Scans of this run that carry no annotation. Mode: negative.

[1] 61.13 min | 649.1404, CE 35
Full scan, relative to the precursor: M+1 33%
# m/e  Abundance
605.2037  100
631.4265  6
630.5012  6
628.0937  5
589.3184  5
470.9315  3
627.2769  2
607.4341  2
501.2328  2

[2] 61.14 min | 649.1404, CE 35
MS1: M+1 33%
# m/e  Abundance
606.3358  100
605.4937  60
631.2079  34
632.4845  23
495.4363  21
587.4457  20
634.2647  17
578.0250  15
564.2659  13
528.5800  12
364.9608  12
588.2847  12
535.3726  12
604.2357  10

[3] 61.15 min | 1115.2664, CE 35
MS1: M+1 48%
# m/e  Abundance
1070.5857  100
1027.2816  82
367.1683  51
557.0104  42
1029.0585  37
513.2267  23
1035.3018  16
980.1216  15
769.2938  14
1082.4855  13
567.5552  12
813.6721  12
1005.2396  12
1015.3826  11

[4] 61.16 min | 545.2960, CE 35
# m/e  Abundance
269.0239  100
503.4796  42
485.4069  29
527.3693  24
413.4044  15
501.2579  13
431.2662  11
499.3345  11
445.3168  8
518.5803  8
509.3408  8
263.2650  7
438.7000  7
343.3387  7

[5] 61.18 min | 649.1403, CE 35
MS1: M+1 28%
# m/e  Abundance
606.3212  100
604.1696  26
631.3334  23
632.3873  17
587.3753  11
641.3183  9
563.2751  9
642.1965  7
605.3068  7
613.7161  5
350.1782  5
191.2188  5
514.7657  4
435.1185  4

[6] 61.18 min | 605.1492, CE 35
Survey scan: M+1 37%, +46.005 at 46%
# m/e  Abundance
269.0570  100
563.3414  68
545.3192  42
473.3049  35
311.2011  7
443.2717  6

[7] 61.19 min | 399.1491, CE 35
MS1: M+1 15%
# m/e  Abundance
243.0252  100
353.2916  4
381.3808  3
279.1589  2

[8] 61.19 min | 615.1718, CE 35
# m/e  Abundance
469.1190  100
471.2115  91
597.3379  51
427.2999  49
571.4445  44
553.1290  40
307.0125  25
513.0537  24
525.3408  21
570.5018  15
579.3780  12
451.1629  12
468.5038  10
467.2676  9

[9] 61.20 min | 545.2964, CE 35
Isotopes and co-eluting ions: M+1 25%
# m/e  Abundance
269.1602  100
527.3340  51
503.4725  42
207.1886  34
499.1933  29
323.2021  20
528.7407  19
343.3727  18
485.5756  16
501.1415  12
270.0179  11
443.0462  10
311.2952  10
309.3007  8

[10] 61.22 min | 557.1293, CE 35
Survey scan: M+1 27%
# m/e  Abundance
513.2285  100
471.2996  4

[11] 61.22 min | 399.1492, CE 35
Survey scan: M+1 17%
# m/e  Abundance
242.9705  100
353.2737  6

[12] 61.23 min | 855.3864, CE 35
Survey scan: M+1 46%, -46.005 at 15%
# m/e  Abundance
811.3901  100
837.4263  42
809.3867  31
399.2473  28
810.4841  23
755.6439  20
836.6013  19
808.3398  18
823.4062  16
824.7840  14
692.3156  12
611.4894  11
453.4644  11
317.2700  9

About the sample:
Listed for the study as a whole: Petroselinum crispum, blank sample
Instrument: LTQ-FT (Thermo Fisher Scientific)
Sample: tissue: shoot; treatment: cultivation shelf grown, 34S labeled; organism: Petroselinum crispum
Dataset: LC-MS analysis of parsley
Accession: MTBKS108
